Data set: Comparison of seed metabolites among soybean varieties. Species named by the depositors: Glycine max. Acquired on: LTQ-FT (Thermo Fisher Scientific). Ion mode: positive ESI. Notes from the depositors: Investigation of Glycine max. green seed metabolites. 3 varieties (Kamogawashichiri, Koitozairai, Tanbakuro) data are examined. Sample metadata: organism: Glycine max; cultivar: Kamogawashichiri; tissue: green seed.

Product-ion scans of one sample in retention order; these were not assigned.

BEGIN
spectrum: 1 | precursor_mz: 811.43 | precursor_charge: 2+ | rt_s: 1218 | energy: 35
|mass|rel_int|
|---|---|
|736.64|100|
|680.09|59|
|737.59|20|
|1164.64|19|
|666.12|17|
|722.60|16|
|681.03|15|
|1165.58|10|
|788.55|10|
|787.87|9|
|1065.56|8|
|1221.64|8|
|1222.64|8|
|793.73|6|
|728.18|6|
|1166.56|5|
|723.50|4|
|792.97|4|
|994.51|4|
END

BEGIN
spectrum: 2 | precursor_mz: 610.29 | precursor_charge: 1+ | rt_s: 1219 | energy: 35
|mass|rel_int|
|---|---|
|397.27|100|
|448.31|90|
|398.37|25|
|577.36|25|
|449.27|24|
|195.15|14|
|365.29|14|
|436.18|13|
|236.31|10|
|578.37|9|
|368.26|9|
|337.38|5|
|591.46|4|
|579.32|4|
END

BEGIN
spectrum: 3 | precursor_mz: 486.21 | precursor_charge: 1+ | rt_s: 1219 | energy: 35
|mass|rel_int|
|---|---|
|469.12|100|
|451.09|7|
END

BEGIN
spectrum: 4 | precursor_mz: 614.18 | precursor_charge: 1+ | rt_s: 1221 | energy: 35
|mass|rel_int|
|---|---|
|207.12|100|
|596.63|40|
|578.81|9|
|595.91|9|
|594.98|8|
|399.16|8|
|398.21|5|
|579.48|4|
END

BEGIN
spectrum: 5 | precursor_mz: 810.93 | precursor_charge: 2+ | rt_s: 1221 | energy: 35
|mass|rel_int|
|---|---|
|736.65|100|
|680.07|60|
|737.64|25|
|722.77|19|
|666.07|18|
|1164.54|17|
|788.18|17|
|681.06|14|
|1165.58|13|
|1065.51|9|
|1221.68|8|
|1222.75|6|
|1166.69|6|
|723.65|5|
|1066.54|5|
|793.16|5|
|994.48|5|
|793.95|4|
|727.65|4|
END

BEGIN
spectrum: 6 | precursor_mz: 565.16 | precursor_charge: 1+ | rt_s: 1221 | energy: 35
|mass|rel_int|
|---|---|
|433.08|100|
|271.24|33|
|434.08|14|
END

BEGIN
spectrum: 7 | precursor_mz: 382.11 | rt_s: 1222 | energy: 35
|mass|rel_int|
|---|---|
|134.20|100|
|313.04|62|
|314.04|61|
|312.12|21|
|363.84|13|
|315.10|5|
|133.27|4|
END

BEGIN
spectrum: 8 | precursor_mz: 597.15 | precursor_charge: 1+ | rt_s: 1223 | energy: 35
|mass|rel_int|
|---|---|
|207.06|100|
|287.19|11|
|175.13|7|
|288.08|6|
|181.11|6|
|579.06|5|
|373.11|5|
|398.91|4|
END

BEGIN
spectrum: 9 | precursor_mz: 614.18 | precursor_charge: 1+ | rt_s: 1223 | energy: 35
|mass|rel_int|
|---|---|
|207.09|100|
|596.56|49|
|595.66|8|
|578.96|8|
|399.15|6|
|373.22|6|
|175.07|4|
|372.61|4|
|181.23|4|
END

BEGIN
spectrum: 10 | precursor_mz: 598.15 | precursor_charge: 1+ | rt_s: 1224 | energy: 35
|mass|rel_int|
|---|---|
|207.13|100|
|208.18|8|
|579.06|8|
|175.09|7|
|181.17|6|
|372.98|5|
|398.99|5|
END

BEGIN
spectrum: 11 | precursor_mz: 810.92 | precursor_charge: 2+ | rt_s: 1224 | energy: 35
|mass|rel_int|
|---|---|
|736.60|100|
|680.12|70|
|737.54|25|
|788.18|19|
|1164.59|19|
|722.62|16|
|681.13|16|
|666.51|15|
|1165.63|12|
|1221.58|11|
|793.26|10|
|1065.62|9|
|665.84|9|
|1222.60|9|
|994.51|7|
|723.65|5|
|789.19|4|
|1066.61|4|
END

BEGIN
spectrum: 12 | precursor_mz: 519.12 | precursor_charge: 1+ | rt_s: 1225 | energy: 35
|mass|rel_int|
|---|---|
|271.11|100|
|272.12|12|
END

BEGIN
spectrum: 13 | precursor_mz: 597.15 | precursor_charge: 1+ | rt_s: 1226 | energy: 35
|mass|rel_int|
|---|---|
|207.11|100|
|181.10|7|
|175.14|7|
|373.03|5|
|579.19|5|
|398.93|5|
END

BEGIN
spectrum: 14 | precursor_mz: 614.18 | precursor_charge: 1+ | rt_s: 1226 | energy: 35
|mass|rel_int|
|---|---|
|207.12|100|
|596.80|30|
|596.05|18|
|579.15|7|
|372.83|7|
|399.09|4|
END

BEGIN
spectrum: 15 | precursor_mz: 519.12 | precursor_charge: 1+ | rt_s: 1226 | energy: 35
|mass|rel_int|
|---|---|
|271.15|100|
|272.14|14|
END

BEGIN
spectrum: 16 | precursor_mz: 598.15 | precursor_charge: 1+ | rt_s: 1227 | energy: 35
|mass|rel_int|
|---|---|
|207.11|100|
|208.26|7|
|175.13|7|
|181.12|7|
|579.09|6|
|398.93|4|
END

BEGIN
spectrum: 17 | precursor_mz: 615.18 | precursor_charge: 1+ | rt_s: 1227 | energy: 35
|mass|rel_int|
|---|---|
|207.11|100|
|596.62|95|
|581.02|14|
|595.80|12|
|208.12|9|
|578.72|8|
|398.90|6|
|372.85|5|
END

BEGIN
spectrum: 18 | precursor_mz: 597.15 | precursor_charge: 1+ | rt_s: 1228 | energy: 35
|mass|rel_int|
|---|---|
|207.12|100|
|579.05|8|
|175.07|7|
|181.18|6|
|399.04|4|
END

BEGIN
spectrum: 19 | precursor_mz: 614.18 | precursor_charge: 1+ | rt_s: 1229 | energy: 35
|mass|rel_int|
|---|---|
|207.07|100|
|596.53|45|
|579.19|7|
|372.98|7|
|578.24|5|
|399.13|5|
|595.26|5|
END

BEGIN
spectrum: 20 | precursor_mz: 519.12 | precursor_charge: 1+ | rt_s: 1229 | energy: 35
|mass|rel_int|
|---|---|
|271.13|100|
|272.13|12|
END

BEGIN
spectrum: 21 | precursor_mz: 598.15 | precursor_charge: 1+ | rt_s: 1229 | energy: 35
|mass|rel_int|
|---|---|
|207.12|100|
|175.10|6|
|373.10|6|
|208.13|6|
|579.11|6|
|181.15|5|
|398.94|4|
END

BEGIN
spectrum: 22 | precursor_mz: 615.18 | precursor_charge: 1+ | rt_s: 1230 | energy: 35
|mass|rel_int|
|---|---|
|207.11|100|
|596.45|90|
|580.99|15|
|208.16|12|
|597.56|9|
|598.78|5|
|373.18|5|
|580.20|5|
|399.13|4|
|579.08|4|
END

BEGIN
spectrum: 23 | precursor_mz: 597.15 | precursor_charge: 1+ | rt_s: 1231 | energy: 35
|mass|rel_int|
|---|---|
|207.05|100|
|579.09|8|
|175.09|7|
|181.10|6|
|399.03|5|
|373.03|5|
END

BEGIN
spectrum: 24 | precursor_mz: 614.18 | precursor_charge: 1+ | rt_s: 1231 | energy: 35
|mass|rel_int|
|---|---|
|207.10|100|
|596.58|42|
|373.08|8|
|595.44|6|
|579.00|6|
|399.02|5|
END

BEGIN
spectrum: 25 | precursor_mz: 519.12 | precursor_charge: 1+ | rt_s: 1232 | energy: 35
|mass|rel_int|
|---|---|
|271.08|100|
|272.16|14|
END

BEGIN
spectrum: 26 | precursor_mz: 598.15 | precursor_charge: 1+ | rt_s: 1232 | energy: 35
|mass|rel_int|
|---|---|
|207.11|100|
|208.22|10|
|181.02|7|
|175.03|7|
|579.09|6|
|399.05|4|
|372.81|4|
END

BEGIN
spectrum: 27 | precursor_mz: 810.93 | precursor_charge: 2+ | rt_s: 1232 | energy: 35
|mass|rel_int|
|---|---|
|736.36|100|
|736.96|94|
|679.85|61|
|680.61|59|
|737.57|34|
|1164.57|34|
|722.57|31|
|1221.59|22|
|666.56|20|
|1165.59|20|
|787.90|20|
|665.83|17|
|1065.55|16|
|788.66|15|
|793.24|13|
|1222.62|11|
|1066.63|9|
|727.79|8|
|794.06|7|
|1166.70|7|
|723.63|7|
|681.46|6|
END

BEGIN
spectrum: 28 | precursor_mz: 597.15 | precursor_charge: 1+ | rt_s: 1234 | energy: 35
|mass|rel_int|
|---|---|
|207.13|100|
|175.10|10|
|579.07|8|
|181.22|7|
|398.79|6|
|373.08|5|
END

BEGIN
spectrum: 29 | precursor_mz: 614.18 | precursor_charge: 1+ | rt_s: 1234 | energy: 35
|mass|rel_int|
|---|---|
|207.14|100|
|596.63|42|
|578.79|12|
|595.73|9|
|397.21|9|
|181.14|8|
|399.24|8|
|263.30|8|
|400.37|7|
|594.68|7|
|450.28|7|
|398.60|6|
|449.52|5|
|451.26|5|
|580.21|5|
END

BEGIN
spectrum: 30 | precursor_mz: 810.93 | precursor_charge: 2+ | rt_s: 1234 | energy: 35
|mass|rel_int|
|---|---|
|736.63|100|
|680.09|75|
|737.54|26|
|788.17|22|
|1164.60|22|
|666.03|19|
|722.63|18|
|1165.54|13|
|1221.59|12|
|681.20|10|
|1065.47|8|
|727.70|7|
|1222.62|7|
|1166.58|6|
|793.25|6|
|308.26|5|
|667.06|5|
|793.90|4|
|723.57|4|
END

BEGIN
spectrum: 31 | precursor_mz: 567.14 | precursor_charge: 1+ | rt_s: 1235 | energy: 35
|mass|rel_int|
|---|---|
|177.12|100|
|181.09|32|
|434.12|27|
|549.05|27|
|373.12|22|
|433.08|19|
|368.93|13|
|355.05|9|
|271.32|7|
|403.26|6|
|207.26|5|
|372.47|5|
|530.98|4|
END

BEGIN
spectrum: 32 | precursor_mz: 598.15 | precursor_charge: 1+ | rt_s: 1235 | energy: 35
|mass|rel_int|
|---|---|
|207.16|100|
|208.25|13|
|399.06|8|
|579.07|7|
|181.11|6|
|175.12|5|
|372.95|4|
END

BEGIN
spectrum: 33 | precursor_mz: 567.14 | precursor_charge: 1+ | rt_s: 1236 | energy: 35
|mass|rel_int|
|---|---|
|177.10|100|
|433.07|40|
|434.03|32|
|181.22|26|
|549.15|21|
|373.02|21|
|369.13|14|
|271.12|12|
|531.08|10|
|355.10|9|
|272.23|7|
|404.15|5|
|435.04|5|
END

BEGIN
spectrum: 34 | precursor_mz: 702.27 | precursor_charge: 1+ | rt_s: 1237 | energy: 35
|mass|rel_int|
|---|---|
|371.08|100|
|618.88|62|
|265.19|19|
|648.87|16|
|666.65|14|
|618.26|13|
|369.15|12|
|601.04|11|
|419.15|11|
|457.10|11|
|409.12|10|
|401.09|10|
|665.79|9|
|617.18|8|
|221.07|8|
|383.19|8|
|631.20|7|
|391.12|6|
|395.24|6|
|413.14|6|
|582.79|6|
|418.38|6|
END

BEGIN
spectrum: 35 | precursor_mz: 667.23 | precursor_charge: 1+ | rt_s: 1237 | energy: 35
|mass|rel_int|
|---|---|
|255.07|100|
|503.11|51|
|256.13|34|
|504.03|16|
|418.10|11|
|510.24|10|
|401.18|9|
|419.09|8|
|647.77|6|
|649.01|5|
|191.19|5|
|618.79|5|
|373.20|4|
|417.04|4|
|209.13|4|
END

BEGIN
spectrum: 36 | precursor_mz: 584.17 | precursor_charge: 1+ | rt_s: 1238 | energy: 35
|mass|rel_int|
|---|---|
|566.69|100|
|177.18|50|
|566.00|26|
|373.16|19|
|548.49|18|
|181.09|16|
|369.12|16|
|207.09|15|
|531.20|13|
|549.21|13|
|372.50|6|
|564.95|6|
END

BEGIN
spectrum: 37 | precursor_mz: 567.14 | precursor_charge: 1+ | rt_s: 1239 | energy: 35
|mass|rel_int|
|---|---|
|433.07|100|
|434.05|80|
|177.10|74|
|271.24|33|
|181.14|28|
|549.04|25|
|373.02|16|
|272.15|14|
|369.12|13|
|435.05|13|
|403.17|13|
|207.22|9|
|531.08|7|
|355.14|6|
END

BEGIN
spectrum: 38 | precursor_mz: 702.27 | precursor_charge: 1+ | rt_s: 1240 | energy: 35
|mass|rel_int|
|---|---|
|371.22|100|
|619.00|62|
|265.15|41|
|666.45|26|
|400.93|23|
|618.34|20|
|418.73|19|
|617.50|18|
|419.35|16|
|583.17|15|
|383.04|15|
|413.22|13|
|395.37|13|
|370.47|12|
|409.02|11|
|601.05|11|
|457.01|10|
|479.09|10|
|649.39|10|
|369.21|9|
|616.75|9|
|439.23|8|
END

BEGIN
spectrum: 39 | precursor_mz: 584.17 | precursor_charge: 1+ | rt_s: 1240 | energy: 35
|mass|rel_int|
|---|---|
|566.68|100|
|177.16|55|
|549.01|28|
|368.97|22|
|373.04|21|
|181.08|17|
|207.12|16|
|565.36|13|
|548.23|12|
|565.96|11|
|531.19|10|
END

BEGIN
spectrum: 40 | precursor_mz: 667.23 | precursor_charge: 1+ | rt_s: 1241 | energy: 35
|mass|rel_int|
|---|---|
|255.18|100|
|649.13|34|
|256.23|32|
|503.15|25|
|419.19|19|
|399.32|14|
|617.10|13|
|504.28|12|
|417.22|12|
|401.18|12|
|301.00|12|
|285.14|9|
|604.33|9|
|635.61|9|
|505.09|8|
|383.20|8|
|441.18|7|
|191.23|7|
|395.33|7|
|647.42|7|
|418.24|6|
|205.13|6|
END

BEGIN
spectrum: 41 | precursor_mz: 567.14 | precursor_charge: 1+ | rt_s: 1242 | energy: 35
|mass|rel_int|
|---|---|
|433.06|100|
|434.05|68|
|177.18|61|
|271.14|30|
|181.21|22|
|549.18|18|
|272.19|17|
|435.06|15|
|403.11|14|
|368.99|12|
|373.19|11|
|207.17|9|
|531.16|6|
|404.19|4|
END

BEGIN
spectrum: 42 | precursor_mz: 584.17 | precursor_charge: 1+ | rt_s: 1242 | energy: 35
|mass|rel_int|
|---|---|
|566.63|100|
|177.18|56|
|207.20|26|
|373.11|22|
|549.13|22|
|565.94|19|
|181.14|15|
|368.95|14|
|548.33|13|
|531.20|13|
|565.10|10|
|355.21|6|
|372.39|5|
END

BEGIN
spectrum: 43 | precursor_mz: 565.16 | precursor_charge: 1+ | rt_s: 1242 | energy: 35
|mass|rel_int|
|---|---|
|433.10|100|
|271.13|38|
|434.08|11|
|403.23|8|
|272.13|5|
END

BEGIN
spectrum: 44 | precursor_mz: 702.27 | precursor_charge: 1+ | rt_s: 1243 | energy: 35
|mass|rel_int|
|---|---|
|371.27|100|
|618.76|56|
|418.68|46|
|265.15|31|
|409.21|21|
|583.14|21|
|438.89|21|
|370.53|19|
|666.33|15|
|495.13|14|
|601.26|13|
|617.56|12|
|381.08|11|
|401.56|11|
|406.99|10|
|649.10|10|
|369.24|10|
|385.31|10|
|213.15|10|
|437.35|9|
|506.35|9|
|513.46|9|
END

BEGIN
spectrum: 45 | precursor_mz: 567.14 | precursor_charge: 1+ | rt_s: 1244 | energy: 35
|mass|rel_int|
|---|---|
|177.09|100|
|433.05|77|
|434.01|56|
|181.20|35|
|549.19|29|
|271.19|28|
|207.13|28|
|373.01|24|
|272.14|15|
|369.11|13|
|435.11|11|
|403.19|11|
|404.15|8|
|531.08|8|
|368.46|5|
END

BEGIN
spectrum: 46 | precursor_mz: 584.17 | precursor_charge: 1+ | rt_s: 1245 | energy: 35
|mass|rel_int|
|---|---|
|566.64|100|
|177.15|50|
|207.21|48|
|549.02|32|
|373.03|20|
|565.85|18|
|369.04|16|
|181.26|11|
|548.18|7|
|564.14|5|
|355.10|5|
|531.08|5|
|386.96|5|
|390.76|4|
END

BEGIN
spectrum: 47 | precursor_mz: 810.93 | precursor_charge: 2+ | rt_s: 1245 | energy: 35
|mass|rel_int|
|---|---|
|736.62|100|
|680.54|39|
|679.82|27|
|1164.58|20|
|737.62|20|
|722.60|18|
|788.17|18|
|1165.58|11|
|665.83|9|
|1065.54|9|
|1221.64|8|
|1222.80|8|
|666.58|7|
|727.71|6|
|793.19|5|
|794.15|5|
|994.48|5|
|1066.58|4|
END

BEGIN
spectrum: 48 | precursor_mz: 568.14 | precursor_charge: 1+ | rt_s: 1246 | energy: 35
|mass|rel_int|
|---|---|
|177.10|100|
|207.19|42|
|549.12|32|
|180.99|27|
|373.08|18|
|369.15|15|
|178.11|14|
|531.14|12|
|550.13|12|
|435.14|10|
|434.16|10|
|273.16|7|
|548.41|7|
|370.03|6|
|432.98|6|
|355.20|6|
|351.00|6|
|372.45|4|
|175.09|4|
END

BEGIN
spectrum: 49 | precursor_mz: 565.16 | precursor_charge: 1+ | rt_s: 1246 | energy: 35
|mass|rel_int|
|---|---|
|433.09|100|
|271.17|39|
|434.11|21|
|403.34|8|
END

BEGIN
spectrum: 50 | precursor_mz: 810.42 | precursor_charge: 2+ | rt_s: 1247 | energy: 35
|mass|rel_int|
|---|---|
|737.11|100|
|680.09|99|
|736.38|97|
|788.12|34|
|1164.58|33|
|666.15|30|
|681.12|21|
|1165.59|21|
|723.06|19|
|722.39|14|
|1065.53|14|
|1221.55|13|
|1222.60|10|
|793.20|9|
|667.01|8|
|738.05|7|
|727.66|7|
|1166.61|6|
|1066.47|6|
|994.38|6|
|794.18|6|
|308.34|6|
END

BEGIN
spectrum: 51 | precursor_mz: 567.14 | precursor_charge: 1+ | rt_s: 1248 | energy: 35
|mass|rel_int|
|---|---|
|177.13|100|
|207.21|59|
|181.20|47|
|434.11|36|
|433.17|33|
|373.06|33|
|548.63|29|
|549.35|28|
|272.29|20|
|531.08|14|
|271.25|13|
|435.17|13|
|174.91|11|
|368.92|10|
|532.28|9|
|351.07|7|
|355.01|6|
|547.12|5|
|398.92|5|
|403.33|4|
END

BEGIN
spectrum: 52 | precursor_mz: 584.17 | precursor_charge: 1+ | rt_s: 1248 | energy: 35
|mass|rel_int|
|---|---|
|566.63|100|
|207.19|59|
|548.83|57|
|177.11|33|
|387.19|26|
|565.66|25|
|368.77|23|
|373.02|19|
|405.13|17|
|421.51|12|
|193.11|10|
|388.45|9|
|181.20|9|
|549.60|7|
|538.84|6|
|397.18|5|
|574.10|5|
|454.43|5|
|225.07|5|
|552.39|5|
|288.13|5|
|509.17|4|
END

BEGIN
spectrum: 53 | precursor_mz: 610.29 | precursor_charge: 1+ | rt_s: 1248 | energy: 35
|mass|rel_int|
|---|---|
|397.22|100|
|448.28|94|
|398.28|25|
|449.27|23|
|577.40|20|
|195.20|16|
|436.25|15|
|365.26|12|
|368.29|11|
|236.13|8|
|461.31|6|
|366.24|6|
|578.36|6|
|174.21|4|
END

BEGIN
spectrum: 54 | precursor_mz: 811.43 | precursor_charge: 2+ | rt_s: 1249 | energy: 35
|mass|rel_int|
|---|---|
|736.63|100|
|680.10|52|
|737.62|20|
|788.14|18|
|1164.62|16|
|666.11|14|
|681.00|12|
|1165.60|11|
|723.10|10|
|1221.61|8|
|793.45|8|
|722.41|6|
|1065.55|5|
|727.83|5|
|1222.65|4|
|1066.62|4|
|788.93|4|
END

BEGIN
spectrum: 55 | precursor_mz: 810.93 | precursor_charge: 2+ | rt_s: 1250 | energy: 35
|mass|rel_int|
|---|---|
|736.64|100|
|679.83|42|
|737.52|35|
|680.46|34|
|1164.55|23|
|722.62|16|
|788.15|15|
|1165.58|13|
|665.92|13|
|681.15|11|
|1065.51|10|
|666.78|7|
|793.61|7|
|1221.64|7|
|994.45|6|
|723.56|6|
|1222.56|6|
|727.65|5|
|1166.54|4|
END

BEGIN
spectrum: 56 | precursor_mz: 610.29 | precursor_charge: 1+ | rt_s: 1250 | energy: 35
|mass|rel_int|
|---|---|
|397.30|100|
|448.25|98|
|398.29|25|
|449.29|22|
|577.37|21|
|436.22|16|
|195.17|16|
|365.26|13|
|368.18|10|
|578.34|8|
|236.16|8|
|396.37|7|
|366.28|6|
|461.38|5|
END

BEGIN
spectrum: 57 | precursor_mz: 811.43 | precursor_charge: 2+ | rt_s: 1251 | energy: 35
|mass|rel_int|
|---|---|
|737.08|100|
|680.11|90|
|736.37|81|
|1164.53|28|
|681.04|24|
|722.64|21|
|788.03|18|
|1165.51|18|
|665.93|15|
|788.68|15|
|1065.51|14|
|666.58|14|
|1221.60|13|
|793.45|9|
|1222.63|9|
|738.06|9|
|794.25|8|
|1066.60|8|
|994.49|6|
|1166.60|5|
|995.51|5|
|308.21|5|
END

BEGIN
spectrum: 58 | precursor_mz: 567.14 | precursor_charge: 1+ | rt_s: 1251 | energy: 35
|mass|rel_int|
|---|---|
|177.18|100|
|434.18|85|
|207.12|56|
|181.22|53|
|549.21|41|
|368.92|36|
|271.13|35|
|272.32|28|
|531.23|23|
|550.18|22|
|485.80|20|
|403.19|18|
|548.18|18|
|175.10|17|
|372.97|16|
|484.00|15|
|367.51|15|
|218.40|15|
|512.34|14|
|546.69|13|
|432.99|13|
|520.18|13|
END

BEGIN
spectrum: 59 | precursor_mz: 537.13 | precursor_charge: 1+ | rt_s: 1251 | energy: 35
|mass|rel_int|
|---|---|
|177.17|100|
|519.08|30|
|343.11|9|
|369.04|9|
|501.24|8|
|325.07|4|
END

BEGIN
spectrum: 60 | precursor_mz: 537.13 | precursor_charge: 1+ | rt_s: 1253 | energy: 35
|mass|rel_int|
|---|---|
|177.09|100|
|519.22|23|
|342.99|11|
|369.03|10|
|501.12|8|
|518.60|7|
END
